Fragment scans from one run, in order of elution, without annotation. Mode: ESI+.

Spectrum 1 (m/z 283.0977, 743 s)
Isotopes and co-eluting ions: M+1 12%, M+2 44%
Peak: 191.0238 / 100; Peak: 283.0975 / 60

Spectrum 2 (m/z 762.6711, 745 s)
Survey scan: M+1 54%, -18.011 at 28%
Peak: 99.0807 / 38; Peak: 105.0698 / 100; Peak: 106.9285 / 34; Peak: 117.9169 / 32; Peak: 131.0860 / 31; Peak: 372.3271 / 73; Peak: 382.3096 / 43; Peak: 384.3235 / 92; Peak: 400.3194 / 50; Peak: 401.3520 / 68; Peak: 417.3469 / 71; Peak: 621.2607 / 40

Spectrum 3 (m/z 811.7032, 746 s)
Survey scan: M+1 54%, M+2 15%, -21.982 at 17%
Peak: 111.0915 / 100

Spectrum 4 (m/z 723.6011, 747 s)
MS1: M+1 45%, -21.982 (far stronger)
Peak: 108.1332 / 5; Peak: 247.8467 / 6; Peak: 539.8121 / 7; Peak: 723.5999 / 100

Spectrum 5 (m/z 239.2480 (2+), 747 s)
Peak: 52.6748 / 2; Peak: 57.7630 / 2; Peak: 80.0165 / 2; Peak: 87.9089 / 2; Peak: 89.0595 / 4; Peak: 96.5491 / 2; Peak: 104.8622 / 3; Peak: 117.9387 / 3; Peak: 133.2851 / 2; Peak: 157.1699 / 8; Peak: 194.8483 / 3; Peak: 215.3020 / 3; Peak: 239.2476 / 100

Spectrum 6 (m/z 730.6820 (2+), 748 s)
Peak: 54.6982 / 6; Peak: 63.5565 / 7; Peak: 105.0699 / 20; Peak: 121.0769 / 9; Peak: 124.5995 / 9; Peak: 144.3454 / 8; Peak: 274.7513 / 8; Peak: 384.3259 / 80; Peak: 386.3407 / 100; Peak: 401.3511 / 28; Peak: 403.3678 / 35; Peak: 441.5068 / 9; Peak: 487.7578 / 9; Peak: 667.6107 / 12

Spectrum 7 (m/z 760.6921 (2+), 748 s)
Peak: 59.0604 / 16; Peak: 60.0557 / 8; Peak: 105.0699 / 33; Peak: 117.0699 / 12; Peak: 131.0853 / 19; Peak: 145.1014 / 15; Peak: 266.2359 / 8; Peak: 303.4739 / 9; Peak: 355.2990 / 17; Peak: 384.3256 / 100; Peak: 401.3506 / 58; Peak: 505.4659 / 14; Peak: 522.4388 / 9; Peak: 665.5959 / 23

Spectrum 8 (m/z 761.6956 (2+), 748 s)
Peak: 91.9909 / 23; Peak: 117.0696 / 29; Peak: 131.0853 / 41; Peak: 133.1082 / 21; Peak: 174.9722 / 23; Peak: 193.9934 / 22; Peak: 354.9327 / 25; Peak: 384.3244 / 100; Peak: 385.3301 / 92; Peak: 402.3561 / 31; Peak: 404.5501 / 26; Peak: 677.4767 / 25; Peak: 697.2007 / 26; Peak: 717.5803 / 22

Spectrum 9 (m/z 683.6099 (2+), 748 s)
Peak: 100.1119 / 69; Peak: 101.1154 / 20; Peak: 105.0699 / 22; Peak: 117.1383 / 10; Peak: 131.0854 / 21; Peak: 364.3546 / 11; Peak: 365.3596 / 18; Peak: 366.3633 / 17; Peak: 381.3815 / 45; Peak: 382.3867 / 100; Peak: 383.3881 / 49; Peak: 384.3250 / 32; Peak: 484.8327 / 11; Peak: 647.6318 / 43

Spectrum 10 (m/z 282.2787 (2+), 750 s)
Peak: 57.0700 / 46; Peak: 69.0698 / 71; Peak: 83.0857 / 71; Peak: 91.9916 / 85; Peak: 97.1010 / 100; Peak: 102.3697 / 39; Peak: 104.8184 / 39; Peak: 105.8420 / 39; Peak: 117.8108 / 43; Peak: 135.5614 / 39; Peak: 174.7838 / 44; Peak: 197.1708 / 43; Peak: 247.2409 / 55; Peak: 282.2787 / 58

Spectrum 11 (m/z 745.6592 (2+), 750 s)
Peak: 105.0701 / 34; Peak: 109.5928 / 24; Peak: 117.4344 / 23; Peak: 130.7875 / 22; Peak: 163.3865 / 24; Peak: 183.9613 / 24; Peak: 209.3804 / 25; Peak: 256.8233 / 24; Peak: 384.3257 / 100; Peak: 401.3505 / 35; Peak: 451.7582 / 26; Peak: 483.0222 / 28; Peak: 483.0925 / 28; Peak: 557.5065 / 27

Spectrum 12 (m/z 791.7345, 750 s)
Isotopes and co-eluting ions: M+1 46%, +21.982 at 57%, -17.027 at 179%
Peak: 76.0576 / 6; Peak: 81.0592 / 8; Peak: 111.0915 / 100; Peak: 118.9219 / 6; Peak: 118.9303 / 6; Peak: 120.9650 / 6; Peak: 121.9890 / 6; Peak: 140.8370 / 6; Peak: 262.9294 / 7; Peak: 305.3523 / 7; Peak: 397.8116 / 8; Peak: 505.2604 / 9; Peak: 612.9166 / 7

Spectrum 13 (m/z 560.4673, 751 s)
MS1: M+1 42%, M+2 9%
Peak: 91.0767 / 18; Peak: 91.9916 / 41; Peak: 244.0281 / 20; Peak: 267.1749 / 25; Peak: 377.2823 / 100; Peak: 419.3272 / 45

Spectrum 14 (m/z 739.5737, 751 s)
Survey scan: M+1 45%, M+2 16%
Peak: 212.0243 / 54; Peak: 245.1364 / 49; Peak: 247.8769 / 41; Peak: 275.8972 / 47; Peak: 676.2517 / 49; Peak: 739.5837 / 100

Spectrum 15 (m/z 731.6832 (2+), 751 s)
Peak: 59.0492 / 31; Peak: 60.3946 / 28; Peak: 105.0699 / 93; Peak: 106.0731 / 42; Peak: 132.0486 / 33; Peak: 150.3503 / 30; Peak: 234.0677 / 33; Peak: 270.2156 / 34; Peak: 374.7948 / 31; Peak: 384.3247 / 37; Peak: 385.3260 / 45; Peak: 386.3397 / 88; Peak: 387.3448 / 100; Peak: 724.0578 / 31

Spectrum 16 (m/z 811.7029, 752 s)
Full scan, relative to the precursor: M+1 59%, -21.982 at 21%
Peak: 111.0916 / 100

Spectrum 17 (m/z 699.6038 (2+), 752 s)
Peak: 60.0204 / 23; Peak: 81.4358 / 27; Peak: 89.0040 / 23; Peak: 91.9975 / 26; Peak: 105.0696 / 100; Peak: 156.3311 / 27; Peak: 174.6440 / 26; Peak: 186.5396 / 25; Peak: 365.8953 / 29; Peak: 382.3093 / 52; Peak: 384.3250 / 83; Peak: 399.3357 / 32

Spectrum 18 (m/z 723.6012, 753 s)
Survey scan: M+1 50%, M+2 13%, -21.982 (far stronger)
Peak: 76.9393 / 4; Peak: 121.0818 / 4; Peak: 271.7631 / 4; Peak: 308.0568 / 4; Peak: 505.4049 / 5; Peak: 510.9123 / 4; Peak: 723.5997 / 100

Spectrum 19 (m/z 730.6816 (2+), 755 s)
Peak: 59.0493 / 8; Peak: 60.2478 / 7; Peak: 83.4515 / 6; Peak: 105.0699 / 68; Peak: 117.0697 / 11; Peak: 120.8901 / 7; Peak: 122.0961 / 7; Peak: 131.0860 / 11; Peak: 226.5008 / 7; Peak: 384.3245 / 39; Peak: 386.3411 / 100; Peak: 401.3521 / 15; Peak: 403.3684 / 17

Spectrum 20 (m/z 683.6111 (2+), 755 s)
Peak: 100.1120 / 47; Peak: 101.1155 / 12; Peak: 105.0699 / 7; Peak: 117.1384 / 7; Peak: 131.0855 / 7; Peak: 364.3564 / 9; Peak: 365.3601 / 21; Peak: 366.3637 / 13; Peak: 381.3831 / 31; Peak: 382.3867 / 69; Peak: 383.3902 / 53; Peak: 384.3257 / 50; Peak: 401.3522 / 17; Peak: 647.6342 / 100

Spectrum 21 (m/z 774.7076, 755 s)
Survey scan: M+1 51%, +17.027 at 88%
Peak: 74.0963 / 100; Peak: 111.0900 / 7; Peak: 202.8940 / 5; Peak: 272.9313 / 7; Peak: 384.3242 / 14; Peak: 401.3518 / 12

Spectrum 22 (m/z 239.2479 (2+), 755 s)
Peak: 56.1704 / 4; Peak: 60.3377 / 4; Peak: 63.0467 / 4; Peak: 68.0849 / 4; Peak: 68.2858 / 4; Peak: 71.1029 / 4; Peak: 89.0595 / 6; Peak: 94.1415 / 4; Peak: 98.0672 / 5; Peak: 113.7457 / 5; Peak: 121.3303 / 4; Peak: 157.1698 / 8; Peak: 177.4691 / 5; Peak: 239.2478 / 100

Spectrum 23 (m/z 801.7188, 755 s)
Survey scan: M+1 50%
Peak: 70.9335 / 25; Peak: 101.1073 / 100; Peak: 449.1695 / 32; Peak: 674.4388 / 30

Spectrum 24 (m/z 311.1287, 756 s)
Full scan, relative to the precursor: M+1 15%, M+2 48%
Peak: 50.2957 / 61; Peak: 55.3899 / 78; Peak: 73.6885 / 90; Peak: 75.8227 / 79; Peak: 95.9394 / 91; Peak: 101.7274 / 91; Peak: 208.4318 / 84; Peak: 215.3142 / 99; Peak: 272.3985 / 100; Peak: 286.7866 / 88

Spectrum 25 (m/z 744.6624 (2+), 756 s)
Peak: 52.4399 / 28; Peak: 73.3931 / 33; Peak: 76.2290 / 32; Peak: 89.8317 / 30; Peak: 91.9980 / 63; Peak: 105.0699 / 100; Peak: 107.4255 / 30; Peak: 116.7207 / 27; Peak: 122.4511 / 31; Peak: 174.3797 / 32; Peak: 309.6113 / 33; Peak: 384.3239 / 77; Peak: 401.3532 / 37; Peak: 417.3457 / 55

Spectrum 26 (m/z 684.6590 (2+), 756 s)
Peak: 100.1119 / 69; Peak: 105.0698 / 42; Peak: 117.0695 / 21; Peak: 222.0544 / 23; Peak: 287.7890 / 21; Peak: 315.0653 / 25; Peak: 382.3851 / 87; Peak: 383.3886 / 87; Peak: 384.3251 / 45; Peak: 384.3928 / 47; Peak: 385.3291 / 94; Peak: 402.3556 / 34; Peak: 505.2849 / 25; Peak: 648.6366 / 100

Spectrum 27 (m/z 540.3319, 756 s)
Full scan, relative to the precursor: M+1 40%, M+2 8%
Peak: 56.8978 / 35; Peak: 72.6052 / 46; Peak: 84.5081 / 38; Peak: 91.9982 / 100; Peak: 114.7009 / 43; Peak: 129.4527 / 40; Peak: 273.6024 / 46

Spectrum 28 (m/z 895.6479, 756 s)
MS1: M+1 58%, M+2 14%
Peak: 99.0105 / 10; Peak: 116.9679 / 16; Peak: 195.0358 / 100; Peak: 246.0368 / 10; Peak: 349.9954 / 13; Peak: 438.1499 / 12; Peak: 487.1222 / 13; Peak: 589.5173 / 12; Peak: 669.9896 / 12

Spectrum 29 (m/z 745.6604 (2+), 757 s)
Peak: 55.8078 / 16; Peak: 56.0630 / 13; Peak: 59.2533 / 15; Peak: 61.4439 / 14; Peak: 72.2224 / 16; Peak: 84.6285 / 15; Peak: 105.0700 / 20; Peak: 142.7959 / 18; Peak: 247.8090 / 18; Peak: 354.4045 / 18; Peak: 355.2972 / 20; Peak: 384.3257 / 100; Peak: 401.3534 / 82; Peak: 665.6029 / 35

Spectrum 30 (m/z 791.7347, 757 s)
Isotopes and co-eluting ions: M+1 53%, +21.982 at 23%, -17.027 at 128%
Peak: 88.9205 / 6; Peak: 111.0914 / 100; Peak: 144.9692 / 5; Peak: 153.0888 / 6; Peak: 174.8942 / 5; Peak: 174.9548 / 5; Peak: 185.2178 / 5; Peak: 195.7640 / 5; Peak: 272.2872 / 6; Peak: 324.0710 / 6; Peak: 455.7439 / 6; Peak: 467.7088 / 6

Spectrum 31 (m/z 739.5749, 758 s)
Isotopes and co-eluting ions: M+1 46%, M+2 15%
Peak: 69.0394 / 27; Peak: 91.9740 / 23; Peak: 91.9976 / 35; Peak: 99.9547 / 24; Peak: 245.7648 / 27; Peak: 616.1967 / 25; Peak: 739.5803 / 100

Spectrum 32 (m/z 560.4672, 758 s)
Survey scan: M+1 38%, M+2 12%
Peak: 60.9320 / 13; Peak: 109.9565 / 17; Peak: 225.0287 / 18; Peak: 267.1718 / 27; Peak: 333.2612 / 32; Peak: 355.0809 / 21; Peak: 377.2845 / 100; Peak: 395.2995 / 20; Peak: 419.3287 / 34

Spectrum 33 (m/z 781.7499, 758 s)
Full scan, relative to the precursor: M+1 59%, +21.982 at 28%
Peak: 71.0155 / 75; Peak: 101.1072 / 100; Peak: 114.0087 / 80; Peak: 121.0849 / 87; Peak: 282.9353 / 87; Peak: 356.1116 / 76; Peak: 380.1999 / 89; Peak: 594.8751 / 94

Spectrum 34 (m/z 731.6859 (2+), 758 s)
Peak: 66.8446 / 23; Peak: 91.9975 / 25; Peak: 105.0697 / 67; Peak: 174.3821 / 25; Peak: 199.7622 / 27; Peak: 275.0149 / 27; Peak: 310.2633 / 23; Peak: 364.8161 / 26; Peak: 384.3277 / 36; Peak: 385.3294 / 42; Peak: 386.3384 / 54; Peak: 387.3449 / 100; Peak: 614.7942 / 26; Peak: 650.5883 / 24

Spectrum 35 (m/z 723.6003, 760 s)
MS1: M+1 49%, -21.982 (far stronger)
Peak: 91.9919 / 12; Peak: 221.1199 / 5; Peak: 316.8838 / 7; Peak: 674.8015 / 6; Peak: 723.5999 / 100

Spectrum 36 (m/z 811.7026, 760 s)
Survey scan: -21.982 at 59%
Peak: 103.1271 / 5; Peak: 111.0916 / 100; Peak: 483.4155 / 5; Peak: 546.8498 / 6; Peak: 612.7524 / 6; Peak: 683.7411 / 6

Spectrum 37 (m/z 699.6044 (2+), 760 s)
Peak: 56.1424 / 21; Peak: 91.9973 / 20; Peak: 96.1048 / 23; Peak: 105.0698 / 64; Peak: 111.7258 / 20; Peak: 122.0962 / 21; Peak: 127.8374 / 20; Peak: 131.0854 / 23; Peak: 355.2981 / 26; Peak: 356.0389 / 23; Peak: 384.3272 / 100; Peak: 399.3351 / 25; Peak: 401.3505 / 30; Peak: 417.3431 / 22

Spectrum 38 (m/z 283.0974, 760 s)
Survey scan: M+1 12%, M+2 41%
Peak: 108.1380 / 6; Peak: 174.8939 / 6; Peak: 191.0237 / 100; Peak: 197.8934 / 6; Peak: 227.2212 / 8; Peak: 252.9577 / 7; Peak: 271.8435 / 6; Peak: 283.0977 / 70

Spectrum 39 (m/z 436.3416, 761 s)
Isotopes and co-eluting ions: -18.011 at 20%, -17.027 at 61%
Peak: 98.1031 / 82; Peak: 108.0384 / 88; Peak: 149.0237 / 92; Peak: 151.8776 / 89; Peak: 232.8423 / 92; Peak: 262.9193 / 100

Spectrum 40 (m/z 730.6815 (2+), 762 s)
Peak: 59.0494 / 8; Peak: 105.0698 / 33; Peak: 122.0958 / 8; Peak: 131.0851 / 9; Peak: 173.6856 / 7; Peak: 178.0084 / 7; Peak: 220.4147 / 7; Peak: 384.3253 / 70; Peak: 386.3409 / 100; Peak: 401.3529 / 30; Peak: 403.3681 / 29; Peak: 667.6119 / 17; Peak: 689.7800 / 8; Peak: 712.8056 / 7

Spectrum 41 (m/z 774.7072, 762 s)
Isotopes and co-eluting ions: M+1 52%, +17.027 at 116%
Peak: 74.0963 / 100; Peak: 112.9640 / 7; Peak: 144.1155 / 8; Peak: 214.7503 / 6; Peak: 219.0767 / 7; Peak: 355.4397 / 8; Peak: 384.3233 / 24; Peak: 401.3522 / 14; Peak: 429.3836 / 8; Peak: 727.0107 / 9

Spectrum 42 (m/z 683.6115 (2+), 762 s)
Peak: 100.1118 / 34; Peak: 101.1152 / 7; Peak: 105.0700 / 5; Peak: 117.1383 / 7; Peak: 364.3548 / 6; Peak: 365.3618 / 19; Peak: 366.3631 / 8; Peak: 381.3834 / 26; Peak: 382.3866 / 67; Peak: 383.3896 / 42; Peak: 384.3255 / 21; Peak: 401.3509 / 6; Peak: 647.6346 / 100

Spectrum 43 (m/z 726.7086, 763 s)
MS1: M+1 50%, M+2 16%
Peak: 52.0578 / 6; Peak: 60.9935 / 7; Peak: 100.1120 / 30; Peak: 128.1646 / 8; Peak: 364.3544 / 17; Peak: 381.3840 / 100; Peak: 567.1796 / 9; Peak: 602.7185 / 10; Peak: 624.6693 / 10; Peak: 645.6306 / 91; Peak: 651.3820 / 9; Peak: 695.8923 / 10

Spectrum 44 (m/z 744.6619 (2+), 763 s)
Peak: 62.0940 / 21; Peak: 97.6717 / 21; Peak: 105.0702 / 43; Peak: 122.0962 / 22; Peak: 151.6520 / 21; Peak: 195.8889 / 21; Peak: 302.5027 / 20; Peak: 355.7480 / 22; Peak: 356.0150 / 22; Peak: 382.3087 / 69; Peak: 384.3267 / 100; Peak: 401.3525 / 40; Peak: 413.9498 / 20; Peak: 649.5869 / 25

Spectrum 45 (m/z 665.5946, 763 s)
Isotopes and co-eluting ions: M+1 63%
Peak: 88.0190 / 35; Peak: 100.1118 / 100; Peak: 105.9044 / 34; Peak: 232.1368 / 32; Peak: 381.3823 / 56; Peak: 383.4003 / 55; Peak: 384.3261 / 69; Peak: 414.9685 / 41; Peak: 647.6423 / 69

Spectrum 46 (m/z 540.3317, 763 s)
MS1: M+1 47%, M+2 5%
Peak: 64.9024 / 82; Peak: 113.1024 / 88; Peak: 115.5890 / 81; Peak: 130.3993 / 100; Peak: 132.9298 / 86; Peak: 190.4888 / 92

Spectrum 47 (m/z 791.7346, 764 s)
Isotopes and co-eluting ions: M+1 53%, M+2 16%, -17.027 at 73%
Peak: 111.0915 / 100

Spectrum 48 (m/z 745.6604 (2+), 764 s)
Peak: 52.6084 / 18; Peak: 72.0383 / 19; Peak: 91.9980 / 33; Peak: 106.6036 / 21; Peak: 119.2759 / 19; Peak: 130.9050 / 20; Peak: 139.4543 / 20; Peak: 143.1258 / 25; Peak: 181.4620 / 22; Peak: 272.8996 / 21; Peak: 384.3254 / 100; Peak: 385.3264 / 29; Peak: 401.3506 / 84; Peak: 665.5940 / 37

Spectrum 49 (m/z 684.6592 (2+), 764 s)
Peak: 100.1117 / 42; Peak: 120.2519 / 19; Peak: 202.1652 / 19; Peak: 247.0186 / 20; Peak: 381.3818 / 21; Peak: 382.3855 / 52; Peak: 383.3885 / 67; Peak: 384.3919 / 29; Peak: 385.3282 / 27; Peak: 496.9247 / 18; Peak: 585.7407 / 21; Peak: 592.9851 / 18; Peak: 641.5419 / 19; Peak: 648.6355 / 100

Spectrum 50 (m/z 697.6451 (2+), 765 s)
Peak: 71.4684 / 14; Peak: 78.6646 / 14; Peak: 100.1121 / 100; Peak: 121.3280 / 14; Peak: 165.3388 / 14; Peak: 260.8924 / 15; Peak: 364.3570 / 20; Peak: 379.3678 / 41; Peak: 381.3842 / 70; Peak: 397.3791 / 51; Peak: 397.8755 / 14; Peak: 407.2601 / 14; Peak: 643.6162 / 26; Peak: 661.6240 / 29

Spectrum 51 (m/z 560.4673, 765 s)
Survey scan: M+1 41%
Peak: 60.9326 / 19; Peak: 84.9275 / 14; Peak: 249.1646 / 20; Peak: 267.1726 / 35; Peak: 359.2702 / 28; Peak: 364.4448 / 18; Peak: 377.2838 / 100; Peak: 419.3301 / 23; Peak: 455.4555 / 20

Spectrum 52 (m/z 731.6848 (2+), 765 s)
Peak: 105.0701 / 49; Peak: 182.6697 / 32; Peak: 356.1750 / 30; Peak: 384.3237 / 56; Peak: 385.3277 / 74; Peak: 386.3412 / 76; Peak: 387.3426 / 100; Peak: 401.3535 / 33; Peak: 402.3557 / 35; Peak: 403.3674 / 42; Peak: 404.3703 / 44; Peak: 409.7274 / 36; Peak: 668.6234 / 37; Peak: 698.8851 / 30

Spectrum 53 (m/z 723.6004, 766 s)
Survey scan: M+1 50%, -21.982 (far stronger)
Peak: 115.0671 / 14; Peak: 208.1492 / 12; Peak: 290.1424 / 13; Peak: 313.2630 / 16; Peak: 723.5987 / 100

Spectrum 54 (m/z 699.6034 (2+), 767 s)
Peak: 91.4326 / 18; Peak: 105.0697 / 33; Peak: 111.9162 / 18; Peak: 131.0860 / 23; Peak: 142.8350 / 19; Peak: 145.1008 / 20; Peak: 183.7272 / 19; Peak: 270.0804 / 19; Peak: 382.3077 / 41; Peak: 384.3242 / 100; Peak: 399.3376 / 38; Peak: 401.3478 / 38; Peak: 446.9030 / 19; Peak: 559.9788 / 20

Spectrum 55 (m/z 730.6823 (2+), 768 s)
Peak: 105.0698 / 50; Peak: 108.3874 / 7; Peak: 117.0698 / 9; Peak: 131.0849 / 17; Peak: 160.8807 / 6; Peak: 166.7185 / 7; Peak: 181.2063 / 8; Peak: 235.6839 / 8; Peak: 267.4218 / 8; Peak: 355.2976 / 9; Peak: 384.3255 / 54; Peak: 386.3416 / 100; Peak: 401.3538 / 26; Peak: 403.3671 / 19

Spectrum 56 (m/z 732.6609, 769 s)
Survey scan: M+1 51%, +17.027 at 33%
Peak: 91.9912 / 40; Peak: 105.0697 / 26; Peak: 111.0345 / 21; Peak: 215.0419 / 25; Peak: 355.2968 / 32; Peak: 370.3082 / 24; Peak: 384.3258 / 100; Peak: 387.3454 / 35; Peak: 401.3514 / 43; Peak: 583.1273 / 22

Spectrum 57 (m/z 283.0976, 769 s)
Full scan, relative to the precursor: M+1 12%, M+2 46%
Peak: 173.0130 / 5; Peak: 191.0238 / 100; Peak: 283.0975 / 51

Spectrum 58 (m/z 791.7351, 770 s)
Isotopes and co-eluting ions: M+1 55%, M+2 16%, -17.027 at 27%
Peak: 111.0915 / 100

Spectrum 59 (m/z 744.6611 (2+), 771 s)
Peak: 88.9238 / 20; Peak: 105.0698 / 66; Peak: 131.0855 / 38; Peak: 144.3029 / 22; Peak: 226.8452 / 21; Peak: 237.7401 / 27; Peak: 355.7916 / 23; Peak: 382.3089 / 93; Peak: 384.3261 / 100; Peak: 399.3388 / 58; Peak: 401.3498 / 45; Peak: 421.0688 / 25; Peak: 483.6884 / 25; Peak: 581.8555 / 24

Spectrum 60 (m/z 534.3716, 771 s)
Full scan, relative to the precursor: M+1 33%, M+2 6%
Peak: 265.0626 / 8; Peak: 321.1244 / 40; Peak: 377.1395 / 6; Peak: 377.1871 / 100; Peak: 433.2501 / 48; Peak: 489.3139 / 17

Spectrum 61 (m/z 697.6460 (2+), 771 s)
Peak: 73.9405 / 16; Peak: 100.1119 / 100; Peak: 143.8095 / 19; Peak: 174.3853 / 17; Peak: 220.3181 / 18; Peak: 335.9718 / 19; Peak: 379.3656 / 32; Peak: 381.3815 / 33; Peak: 386.8174 / 24; Peak: 397.3794 / 31; Peak: 484.3352 / 22; Peak: 643.6107 / 55; Peak: 658.0031 / 21; Peak: 661.6196 / 39

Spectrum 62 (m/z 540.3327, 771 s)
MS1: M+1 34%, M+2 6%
Peak: 118.1200 / 80; Peak: 161.1502 / 87; Peak: 257.0207 / 100; Peak: 370.6933 / 96

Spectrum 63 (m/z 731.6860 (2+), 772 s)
Peak: 54.5708 / 23; Peak: 105.0697 / 68; Peak: 185.3944 / 23; Peak: 210.5688 / 26; Peak: 227.0098 / 30; Peak: 304.7385 / 25; Peak: 385.3275 / 66; Peak: 386.3417 / 97; Peak: 387.3443 / 100; Peak: 402.3568 / 29; Peak: 403.3649 / 27; Peak: 415.7673 / 24; Peak: 538.0474 / 25; Peak: 658.5757 / 26

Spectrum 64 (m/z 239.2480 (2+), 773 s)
Peak: 53.2196 / 2; Peak: 58.8536 / 2; Peak: 80.1645 / 3; Peak: 88.9921 / 3; Peak: 89.0595 / 6; Peak: 96.9235 / 3; Peak: 127.5916 / 3; Peak: 129.6672 / 3; Peak: 136.7057 / 3; Peak: 157.1698 / 10; Peak: 214.7828 / 3; Peak: 239.2476 / 100

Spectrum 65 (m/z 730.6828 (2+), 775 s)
Peak: 59.0493 / 7; Peak: 95.7836 / 6; Peak: 105.0698 / 49; Peak: 131.0854 / 11; Peak: 244.1371 / 6; Peak: 358.8820 / 6; Peak: 384.3258 / 56; Peak: 386.3404 / 100; Peak: 401.3521 / 20; Peak: 401.7671 / 6; Peak: 403.3688 / 17; Peak: 440.3824 / 6; Peak: 512.0429 / 8; Peak: 610.0375 / 7

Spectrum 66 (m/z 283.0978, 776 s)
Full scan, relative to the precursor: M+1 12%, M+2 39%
Peak: 97.1012 / 5; Peak: 173.0136 / 6; Peak: 191.0237 / 100; Peak: 283.0977 / 89

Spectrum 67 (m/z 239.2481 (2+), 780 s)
Peak: 60.9730 / 2; Peak: 63.0483 / 3; Peak: 77.5588 / 3; Peak: 89.0595 / 5; Peak: 91.9978 / 4; Peak: 157.1696 / 12; Peak: 239.2476 / 100

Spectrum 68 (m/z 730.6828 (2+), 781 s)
Peak: 60.1998 / 6; Peak: 105.0697 / 42; Peak: 110.1771 / 7; Peak: 117.0700 / 7; Peak: 122.0955 / 6; Peak: 131.0856 / 9; Peak: 181.0326 / 6; Peak: 244.1549 / 6; Peak: 272.9262 / 6; Peak: 384.3256 / 59; Peak: 386.3412 / 100; Peak: 401.3520 / 30; Peak: 403.3676 / 19; Peak: 667.6174 / 10

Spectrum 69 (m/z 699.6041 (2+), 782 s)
Peak: 59.5636 / 24; Peak: 105.0697 / 27; Peak: 144.1069 / 27; Peak: 272.6700 / 25; Peak: 305.7617 / 26; Peak: 328.1775 / 24; Peak: 382.3082 / 78; Peak: 384.3247 / 100; Peak: 399.3387 / 43; Peak: 401.3515 / 41; Peak: 426.6756 / 26; Peak: 427.5767 / 24; Peak: 583.2836 / 26; Peak: 635.5892 / 25

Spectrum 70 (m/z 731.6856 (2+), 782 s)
Peak: 68.0603 / 24; Peak: 79.8645 / 24; Peak: 91.9917 / 27; Peak: 105.0696 / 81; Peak: 106.0730 / 28; Peak: 143.8001 / 30; Peak: 210.8207 / 24; Peak: 251.2990 / 27; Peak: 284.4798 / 28; Peak: 384.3253 / 41; Peak: 385.3280 / 85; Peak: 386.3401 / 74; Peak: 387.3441 / 100; Peak: 402.3564 / 42

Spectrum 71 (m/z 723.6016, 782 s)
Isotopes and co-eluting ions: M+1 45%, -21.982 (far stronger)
Peak: 91.9308 / 13; Peak: 120.0202 / 14; Peak: 144.0931 / 13; Peak: 188.9667 / 12; Peak: 410.1989 / 14; Peak: 469.7599 / 13; Peak: 723.5994 / 100

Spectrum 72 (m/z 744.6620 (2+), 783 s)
Peak: 105.0701 / 26; Peak: 115.5988 / 17; Peak: 121.2312 / 17; Peak: 122.0966 / 20; Peak: 173.9753 / 20; Peak: 174.2171 / 18; Peak: 183.6506 / 21; Peak: 245.3399 / 18; Peak: 356.1940 / 19; Peak: 379.9980 / 21; Peak: 382.3101 / 25; Peak: 384.3251 / 100; Peak: 401.3502 / 38; Peak: 433.3191 / 20

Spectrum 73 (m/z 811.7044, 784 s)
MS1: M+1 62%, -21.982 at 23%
Peak: 111.0915 / 100; Peak: 224.9474 / 4; Peak: 290.0809 / 4; Peak: 303.1227 / 4; Peak: 308.7457 / 5; Peak: 337.0734 / 4; Peak: 491.5883 / 5; Peak: 504.7709 / 5; Peak: 536.2172 / 4

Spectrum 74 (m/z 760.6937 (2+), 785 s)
Peak: 59.0604 / 23; Peak: 60.0559 / 14; Peak: 63.2757 / 13; Peak: 71.1609 / 13; Peak: 105.0699 / 19; Peak: 183.4120 / 13; Peak: 293.4780 / 13; Peak: 355.1665 / 17; Peak: 384.3244 / 100; Peak: 401.3534 / 68; Peak: 456.5178 / 15; Peak: 457.0976 / 17; Peak: 546.0660 / 14; Peak: 695.3649 / 15

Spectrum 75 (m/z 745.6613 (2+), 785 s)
Peak: 53.8457 / 21; Peak: 57.2604 / 22; Peak: 72.1923 / 21; Peak: 116.4171 / 30; Peak: 140.2667 / 23; Peak: 167.4209 / 29; Peak: 238.4436 / 27; Peak: 301.0513 / 25; Peak: 302.4330 / 26; Peak: 384.3255 / 100; Peak: 385.3276 / 58; Peak: 401.3515 / 57; Peak: 556.4196 / 31

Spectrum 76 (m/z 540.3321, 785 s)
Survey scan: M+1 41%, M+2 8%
Peak: 50.0510 / 63; Peak: 57.1895 / 64; Peak: 57.2392 / 63; Peak: 58.5216 / 66; Peak: 60.3834 / 85; Peak: 64.7136 / 83; Peak: 392.8289 / 100

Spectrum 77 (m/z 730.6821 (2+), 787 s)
Peak: 61.2977 / 7; Peak: 86.0502 / 7; Peak: 91.7414 / 7; Peak: 105.0699 / 44; Peak: 117.0701 / 8; Peak: 131.0853 / 12; Peak: 145.1006 / 10; Peak: 355.2992 / 9; Peak: 384.3251 / 51; Peak: 386.3406 / 100; Peak: 401.3528 / 26; Peak: 403.3682 / 34; Peak: 467.9028 / 8; Peak: 667.6100 / 14

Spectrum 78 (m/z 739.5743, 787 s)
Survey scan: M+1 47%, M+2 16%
Peak: 64.0008 / 41; Peak: 67.0563 / 38; Peak: 155.9054 / 51; Peak: 173.8365 / 49; Peak: 347.8395 / 47; Peak: 739.5787 / 100

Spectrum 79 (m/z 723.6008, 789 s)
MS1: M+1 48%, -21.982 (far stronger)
Peak: 91.9913 / 13; Peak: 128.9711 / 6; Peak: 148.8131 / 6; Peak: 164.0635 / 6; Peak: 223.1577 / 6; Peak: 354.8248 / 8; Peak: 469.0477 / 7; Peak: 546.7932 / 7; Peak: 548.6437 / 9; Peak: 723.5992 / 100

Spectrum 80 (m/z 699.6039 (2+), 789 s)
Peak: 57.6925 / 20; Peak: 66.9419 / 18; Peak: 85.7105 / 17; Peak: 105.0696 / 33; Peak: 105.5727 / 19; Peak: 131.0853 / 25; Peak: 169.3431 / 21; Peak: 267.8573 / 24; Peak: 293.4022 / 18; Peak: 362.9069 / 20; Peak: 382.3078 / 39; Peak: 384.3253 / 100; Peak: 441.9904 / 20; Peak: 641.5899 / 22

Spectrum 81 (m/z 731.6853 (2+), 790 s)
Peak: 63.0367 / 22; Peak: 84.1291 / 23; Peak: 105.0699 / 42; Peak: 209.7389 / 27; Peak: 211.5388 / 23; Peak: 228.3219 / 23; Peak: 279.9561 / 24; Peak: 384.3253 / 35; Peak: 385.3282 / 74; Peak: 386.3389 / 72; Peak: 387.3441 / 100; Peak: 402.3552 / 32; Peak: 403.3671 / 29; Peak: 404.3698 / 31

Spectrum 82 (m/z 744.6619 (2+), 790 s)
Peak: 59.0494 / 54; Peak: 105.0698 / 72; Peak: 123.7684 / 34; Peak: 130.9528 / 39; Peak: 174.3073 / 35; Peak: 182.1118 / 36; Peak: 213.5118 / 38; Peak: 382.3104 / 94; Peak: 384.3238 / 100; Peak: 399.3386 / 50; Peak: 401.3499 / 56; Peak: 450.5752 / 37; Peak: 642.2662 / 39; Peak: 684.6100 / 46

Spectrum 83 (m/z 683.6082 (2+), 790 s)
Peak: 100.1121 / 52; Peak: 101.1153 / 19; Peak: 105.0698 / 16; Peak: 117.0701 / 8; Peak: 131.0849 / 13; Peak: 365.3612 / 10; Peak: 366.3618 / 12; Peak: 381.3816 / 37; Peak: 382.3859 / 86; Peak: 383.3892 / 55; Peak: 384.3234 / 44; Peak: 401.3497 / 18; Peak: 647.6347 / 100; Peak: 692.0852 / 10

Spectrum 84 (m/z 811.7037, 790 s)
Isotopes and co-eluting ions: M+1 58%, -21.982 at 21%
Peak: 111.0915 / 100

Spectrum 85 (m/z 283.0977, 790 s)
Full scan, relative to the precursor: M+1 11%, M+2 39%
Peak: 83.0852 / 4; Peak: 191.0237 / 100; Peak: 233.0724 / 5; Peak: 237.1062 / 5; Peak: 283.0977 / 86

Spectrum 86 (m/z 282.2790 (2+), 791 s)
Peak: 57.0699 / 47; Peak: 69.0698 / 58; Peak: 83.0854 / 55; Peak: 97.1012 / 59; Peak: 103.7259 / 34; Peak: 104.7927 / 32; Peak: 109.1010 / 36; Peak: 111.1174 / 42; Peak: 121.1467 / 37; Peak: 130.4062 / 33; Peak: 177.6618 / 37; Peak: 207.0228 / 33; Peak: 244.2890 / 40; Peak: 282.2789 / 100

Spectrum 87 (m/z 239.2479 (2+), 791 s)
Peak: 50.8611 / 2; Peak: 51.4778 / 2; Peak: 52.1473 / 2; Peak: 52.6230 / 2; Peak: 56.7593 / 2; Peak: 60.6832 / 2; Peak: 89.0599 / 4; Peak: 91.9970 / 3; Peak: 143.2300 / 3; Peak: 157.1699 / 14; Peak: 182.8548 / 3; Peak: 229.2028 / 3; Peak: 234.0267 / 3; Peak: 239.2477 / 100

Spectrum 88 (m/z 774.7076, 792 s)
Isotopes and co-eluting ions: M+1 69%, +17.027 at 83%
Peak: 74.0963 / 100; Peak: 143.9518 / 11; Peak: 226.9396 / 12; Peak: 235.0411 / 10; Peak: 305.0240 / 11; Peak: 323.9229 / 11; Peak: 384.3233 / 13; Peak: 401.3545 / 11; Peak: 717.9818 / 12

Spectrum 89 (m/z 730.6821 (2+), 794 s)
Peak: 72.9839 / 7; Peak: 98.2631 / 8; Peak: 105.0697 / 43; Peak: 117.0700 / 8; Peak: 131.0858 / 14; Peak: 312.9431 / 6; Peak: 339.3532 / 7; Peak: 351.4915 / 6; Peak: 384.3247 / 58; Peak: 386.3413 / 100; Peak: 393.6505 / 7; Peak: 401.3516 / 34; Peak: 403.3661 / 20; Peak: 667.6049 / 9

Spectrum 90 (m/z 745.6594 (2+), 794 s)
Peak: 85.4022 / 27; Peak: 105.0695 / 39; Peak: 119.3422 / 27; Peak: 126.2940 / 25; Peak: 181.5446 / 25; Peak: 182.4543 / 26; Peak: 186.9995 / 29; Peak: 198.2640 / 24; Peak: 285.7039 / 33; Peak: 384.3244 / 100; Peak: 401.3528 / 54; Peak: 414.7263 / 33; Peak: 448.4393 / 31; Peak: 483.0003 / 26

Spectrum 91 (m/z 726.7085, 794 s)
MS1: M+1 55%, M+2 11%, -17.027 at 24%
Peak: 100.1119 / 32; Peak: 167.1033 / 10; Peak: 171.9672 / 11; Peak: 229.1094 / 12; Peak: 364.3567 / 19; Peak: 381.3825 / 100; Peak: 495.3304 / 12; Peak: 645.6272 / 55

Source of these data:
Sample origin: Homo sapiens
Instrument: Thermo Q Exactive Orbitrap
Strain: A549
Material: lung cancer cells
Treatment: 13C3 serine tracer
Method: reversed phase C30, positive mode
Genotype: wild type
Time: 24 hours
Data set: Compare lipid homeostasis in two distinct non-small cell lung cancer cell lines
